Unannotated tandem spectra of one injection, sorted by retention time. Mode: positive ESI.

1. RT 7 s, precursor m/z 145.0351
peak 56.965 4, peak 71.049 3, peak 84.960 100, peak 85.028 2, peak 85.963 2, peak 97.008 5, peak 99.044 7, peak 102.970 27, peak 120.981 16, peak 121.966 6, peak 122.019 59, peak 127.039 2.

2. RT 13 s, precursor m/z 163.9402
peak 80.945 4, peak 82.014 10, peak 84.960 5, peak 100.024 100, peak 116.966 16, peak 118.035 47, peak 119.975 3, peak 123.040 4, peak 136.045 4, peak 139.982 24, peak 140.030 3, peak 140.982 5, peak 141.051 4, peak 146.030 14.

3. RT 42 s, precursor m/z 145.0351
peak 56.965 4, peak 71.049 3, peak 84.960 100, peak 85.028 3, peak 85.963 2, peak 97.008 6, peak 99.044 8, peak 102.970 26, peak 120.981 14, peak 121.966 4, peak 122.019 73, peak 127.039 3.

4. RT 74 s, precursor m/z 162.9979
peak 80.945 18, peak 83.013 3, peak 84.960 32, peak 98.955 5, peak 99.044 2, peak 102.970 9, peak 105.034 7, peak 116.966 45, peak 117.055 4, peak 120.981 5, peak 139.982 100, peak 140.030 9, peak 140.982 4, peak 143.997 3.

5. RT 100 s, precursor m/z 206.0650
peak 55.935 23, peak 56.965 18, peak 90.948 17, peak 128.950 24, peak 141.978 34, peak 145.023 25, peak 146.961 23, peak 159.020 25, peak 163.940 40, peak 165.038 22, peak 168.026 74, peak 176.039 100, peak 181.951 33, peak 187.044 40.

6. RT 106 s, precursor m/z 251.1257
peak 60.976 5, peak 77.089 5, peak 84.960 10, peak 136.904 6, peak 200.919 9, peak 205.122 8, peak 210.952 12, peak 232.928 7, peak 251.125 100.

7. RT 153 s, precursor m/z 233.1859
peak 55.055 7, peak 62.061 4, peak 64.076 4, peak 84.960 10, peak 86.096 5, peak 145.065 23, peak 145.101 5, peak 170.117 36, peak 173.060 100, peak 174.063 11, peak 197.096 18, peak 210.952 8, peak 214.145 8, peak 228.960 8.

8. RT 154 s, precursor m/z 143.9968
peak 56.965 9, peak 70.013 5, peak 79.018 40, peak 84.960 100, peak 88.023 32, peak 97.008 5, peak 102.970 27, peak 120.024 8, peak 120.981 14, peak 121.966 4, peak 122.019 40, peak 138.991 2.

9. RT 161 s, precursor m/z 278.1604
peak 80.948 6, peak 86.097 8, peak 136.062 28, peak 138.150 4, peak 149.023 9, peak 204.044 19, peak 213.922 26, peak 215.059 30, peak 231.934 6, peak 233.070 20, peak 252.768 4, peak 278.160 100.

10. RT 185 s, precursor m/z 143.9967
peak 56.965 16, peak 70.013 12, peak 79.018 100, peak 81.014 2, peak 84.960 82, peak 88.023 74, peak 97.008 4, peak 97.028 5, peak 102.970 23, peak 120.024 8, peak 120.981 11, peak 121.966 5, peak 122.019 37.

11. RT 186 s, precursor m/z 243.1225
peak 69.070 4, peak 130.123 12, peak 180.175 4, peak 198.185 100, peak 243.122 4.

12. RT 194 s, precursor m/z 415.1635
peak 227.059 20, peak 245.069 100, peak 246.072 2, peak 263.080 71, peak 264.084 2, peak 415.163 37.

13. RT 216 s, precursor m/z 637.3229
peak 271.144 4, peak 343.165 31, peak 344.173 100, peak 345.177 12, peak 455.196 2, peak 469.259 4, peak 474.226 2, peak 499.314 2, peak 536.942 2, peak 615.624 2, peak 637.322 13.

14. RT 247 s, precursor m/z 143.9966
peak 56.965 13, peak 70.013 12, peak 79.018 100, peak 80.016 2, peak 81.014 2, peak 84.960 30, peak 88.023 70, peak 97.028 4, peak 102.970 7, peak 120.024 3, peak 120.981 4, peak 121.966 4, peak 122.019 20.

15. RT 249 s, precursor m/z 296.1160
peak 68.991 7, peak 84.960 16, peak 95.048 6, peak 109.065 7, peak 176.938 14, peak 204.933 27, peak 222.944 11, peak 232.928 100, peak 250.938 95, peak 255.089 15, peak 271.850 7, peak 273.101 56, peak 279.960 7, peak 291.110 39.

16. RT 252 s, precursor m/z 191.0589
peak 56.965 66, peak 105.033 10, peak 105.963 13, peak 116.966 53, peak 122.019 9, peak 128.019 13, peak 133.017 65, peak 139.982 69, peak 140.030 36, peak 150.014 22, peak 151.028 60, peak 167.977 100, peak 168.025 33, peak 191.057 10.

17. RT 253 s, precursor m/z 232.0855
peak 56.965 41, peak 105.034 8, peak 131.002 7, peak 133.017 68, peak 149.991 7, peak 151.028 43, peak 161.009 8, peak 191.059 100, peak 209.032 8, peak 209.069 28.

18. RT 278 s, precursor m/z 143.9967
peak 56.965 13, peak 70.013 11, peak 79.018 100, peak 81.014 2, peak 84.960 15, peak 88.023 66, peak 97.028 3, peak 102.970 4, peak 120.981 2, peak 121.966 4, peak 122.019 12.

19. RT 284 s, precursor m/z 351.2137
peak 50.043 5, peak 57.957 5, peak 84.942 5, peak 114.856 5, peak 307.921 6, peak 351.215 100.

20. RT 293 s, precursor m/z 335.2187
peak 189.906 2, peak 335.219 100.

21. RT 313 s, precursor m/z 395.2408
peak 77.014 4, peak 80.948 6, peak 164.041 4, peak 187.882 5, peak 207.060 5, peak 213.081 5, peak 231.090 5, peak 276.873 4, peak 335.190 7, peak 353.201 18, peak 371.211 8, peak 395.245 100.

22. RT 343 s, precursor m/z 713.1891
peak 105.033 6, peak 149.060 31, peak 179.001 4, peak 197.012 34, peak 215.023 14, peak 267.054 17, peak 285.064 5, peak 371.080 17, peak 389.091 2, peak 399.075 100, peak 400.078 10, peak 417.085 10.

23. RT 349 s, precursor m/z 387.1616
peak 52.922 2, peak 56.965 6, peak 74.061 2, peak 74.097 5, peak 84.011 3, peak 154.932 17, peak 172.943 78, peak 190.953 89, peak 208.964 4, peak 323.120 29, peak 341.130 100, peak 342.134 4, peak 359.141 15, peak 364.147 7.

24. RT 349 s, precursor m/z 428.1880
peak 56.965 5, peak 136.922 3, peak 154.932 12, peak 172.943 56, peak 190.953 58, peak 208.964 3, peak 305.109 3, peak 323.119 21, peak 341.131 100, peak 342.133 10, peak 359.141 12, peak 364.146 7.

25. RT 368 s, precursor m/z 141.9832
peak 56.965 9, peak 70.013 12, peak 79.018 100, peak 88.023 71, peak 97.028 4, peak 118.967 3.

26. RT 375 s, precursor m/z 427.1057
peak 84.960 6, peak 105.033 100, peak 106.037 4, peak 163.075 37, peak 179.001 7, peak 197.012 65, peak 198.015 4, peak 215.022 32, peak 237.043 5, peak 255.054 3, peak 295.085 3, peak 399.111 18, peak 417.122 3, peak 427.106 61.

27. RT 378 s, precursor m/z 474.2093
peak 183.059 2, peak 262.184 3, peak 332.922 2, peak 351.129 5, peak 357.148 2, peak 361.209 3, peak 369.141 5, peak 387.151 100, peak 388.153 5, peak 405.162 91, peak 406.165 4, peak 410.167 4, peak 423.172 13, peak 428.178 4.

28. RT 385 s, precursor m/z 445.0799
peak 105.033 100, peak 106.037 8, peak 163.075 48, peak 164.079 11, peak 181.016 13, peak 191.000 15, peak 209.011 5, peak 237.005 22, peak 253.000 5, peak 255.016 5, peak 293.031 7, peak 295.048 6, peak 341.031 5, peak 399.074 25.

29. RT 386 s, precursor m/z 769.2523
peak 84.960 4, peak 89.060 2, peak 105.033 39, peak 163.075 26, peak 179.001 4, peak 197.012 27, peak 215.023 12, peak 305.068 7, peak 323.080 3, peak 381.100 10, peak 399.111 16, peak 427.106 100, peak 428.109 10, peak 445.117 5.

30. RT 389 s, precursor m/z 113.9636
peak 62.024 2, peak 71.029 100, peak 72.937 11, peak 80.035 31, peak 86.060 2, peak 90.001 11, peak 90.948 5, peak 91.001 7, peak 96.081 2, peak 99.006 10, peak 100.006 6, peak 100.024 5.

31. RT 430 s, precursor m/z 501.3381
peak 75.906 3, peak 102.856 3, peak 397.173 4, peak 415.180 35, peak 433.193 4, peak 443.333 6, peak 501.335 100.

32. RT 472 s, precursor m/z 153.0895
peak 88.004 100, peak 89.002 93, peak 97.010 67, peak 98.007 62, peak 100.014 32, peak 101.011 21, peak 110.071 37, peak 111.020 25, peak 111.079 85, peak 112.018 21, peak 115.964 27, peak 117.959 22, peak 133.975 16, peak 135.970 14.

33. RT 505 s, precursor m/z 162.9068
peak 95.060 2, peak 105.033 100, peak 121.076 3, peak 122.071 10, peak 123.079 3, peak 136.087 4, peak 146.071 3.

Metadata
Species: Homo sapiens
Acquired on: Q Exactive
Material: feces
Dose: 1 mg feces
Method: C18 RP-UHPLC Q Exactive positive
Dilution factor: DF10
Dataset: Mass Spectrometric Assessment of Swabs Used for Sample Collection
